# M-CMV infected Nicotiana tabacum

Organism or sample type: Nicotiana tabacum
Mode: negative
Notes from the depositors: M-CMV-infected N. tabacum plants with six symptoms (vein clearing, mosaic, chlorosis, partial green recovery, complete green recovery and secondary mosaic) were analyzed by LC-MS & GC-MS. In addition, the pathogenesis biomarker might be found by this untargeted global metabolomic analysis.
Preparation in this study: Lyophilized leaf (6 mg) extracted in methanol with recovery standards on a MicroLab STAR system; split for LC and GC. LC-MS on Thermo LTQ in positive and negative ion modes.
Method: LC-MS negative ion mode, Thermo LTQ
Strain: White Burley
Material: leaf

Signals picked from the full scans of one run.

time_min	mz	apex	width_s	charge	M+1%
4.53	537.3	2.2e3	4	-	-
4.53	375.3	1.6e3	3	1	34
4.53	965.0	1.4e3	1	-	-
4.53	264.8	1.3e3	11	-	-
4.53	621.3	1.3e3	2	-	-
4.53	445.2	1.1e3	3	1	41
4.53	126.2	9.8e2	6	-	-
4.53	406.4	8.9e2	3	-	-
4.53	289.2	7.5e2	3	-	-
4.53	428.5	7.3e2	3	-	-
4.53	343.3	3.1e3	4	-	-
4.53	751.3	8.3e2	10	-	-
4.53	667.5	7.5e2	10	-	-
4.54	250.4	1.5e3	3	-	-
4.54	738.5	1.4e3	5	1	32
4.54	178.3	1.0e3	16	-	-
4.54	560.5	8.2e2	7	-	-
4.54	845.3	7.2e2	4	-	-
4.55	187.1	3.5e3	2	1	19
4.55	361.2	1.9e3	3	1	30
4.55	659.4	1.3e3	13	-	-
4.55	277.2	1.2e3	3	-	-
4.55	263.2	1.0e3	2	-	-
4.55	989.6	1.0e3	4	-	-
4.56	325.3	5.0e3	2	1	30
4.56	772.5	1.6e3	2	1	50
4.56	525.3	1.3e3	6	1	47
4.56	479.4	1.2e3	3	-	-
4.56	515.4	7.9e2	23	-	-
4.56	662.5	7.3e2	17	-	-
4.57	519.5	4.8e3	9	1	39
4.57	349.3	2.6e3	2	1	29
4.57	587.5	1.2e3	5	-	-
4.57	429.4	1.0e3	3	-	-
4.57	731.4	8.0e2	11	-	-
4.58	483.2	2.0e3	3	-	-
4.58	965.3	4.0e3	3	1	52
4.58	305.1	2.4e3	3	-	-
4.58	228.8	1.8e3	5	-	-
4.58	437.3	1.4e3	3	-	-
4.58	777.4	1.1e3	2	1	65
4.58	807.5	8.7e2	10	-	-
4.59	341.3	5.0e3	4	1	23
4.59	385.3	2.1e3	3	1	31
4.59	220.3	8.6e2	20	-	-
4.60	307.2	2.4e3	2	-	-
4.60	415.2	2.2e3	3	-	-
4.60	453.4	2.0e3	4	-	-
4.60	280.6	1.2e3	4	-	-
4.61	539.4	4.5e3	2	1	32
4.61	144.3	1.7e3	3	-	-
4.61	568.9	1.4e3	3	-	-
4.61	400.7	1.0e3	7	-	-
4.61	334.8	8.5e2	5	-	-
4.61	462.4	7.6e2	7	-	-
4.62	691.2	1.4e3	4	1	58
4.62	431.3	1.1e3	4	-	-
4.62	538.4	7.3e2	7	-	-
4.63	583.0	3.9e3	1	-	-
4.63	395.3	2.2e3	3	-	-
4.63	359.4	1.8e3	4	-	-
4.63	433.3	1.7e3	3	-	-
4.63	356.5	1.5e3	9	-	-
4.63	627.4	1.1e3	6	-	-
4.63	518.8	1.1e3	4	-	-
4.63	584.4	1.1e3	4	-	-
4.63	563.4	1.1e3	6	-	-
4.63	291.2	1.0e3	3	-	-
4.63	682.3	7.7e2	14	-	-
4.63	602.5	7.3e2	15	-	-
4.63	355.4	3.4e3	2	-	-
4.63	90.2	3.1e3	6	-	-
4.63	601.3	1.2e3	2	-	-
4.63	625.3	7.6e2	8	-	-
4.64	585.4	1.7e3	2	1	55
4.64	289.1	1.4e3	3	-	-
4.64	644.6	1.1e3	4	-	-
4.64	228.3	9.3e2	11	-	-
4.64	687.5	7.8e2	5	-	-
4.65	405.3	1.5e3	4	1	31
4.65	595.4	1.1e3	3	1	40
4.65	705.2	1.0e3	12	-	-
4.65	206.3	7.7e2	6	-	-
4.65	544.5	7.6e2	7	-	-
4.66	489.2	4.7e3	2	1	26
4.66	323.3	3.4e3	2	1	29
4.66	351.3	1.4e3	4	-	-
4.66	441.2	8.0e2	5	-	-
4.67	357.3	4.2e3	6	-	-
4.67	174.2	2.7e3	2	-	-
4.67	369.3	1.9e3	3	1	40
4.67	573.5	1.5e3	3	1	44
4.67	277.3	1.1e3	4	-	-
4.67	617.4	7.6e2	16	-	-
4.67	711.1	7.5e2	4	-	-
4.68	221.0	1.3e3	20	-	-
4.68	774.9	7.5e2	5	-	-
4.68	770.6	7.1e2	7	-	-
4.68	109.0	2.8e3	137	-	-
4.68	699.2	1.4e3	2	-	-
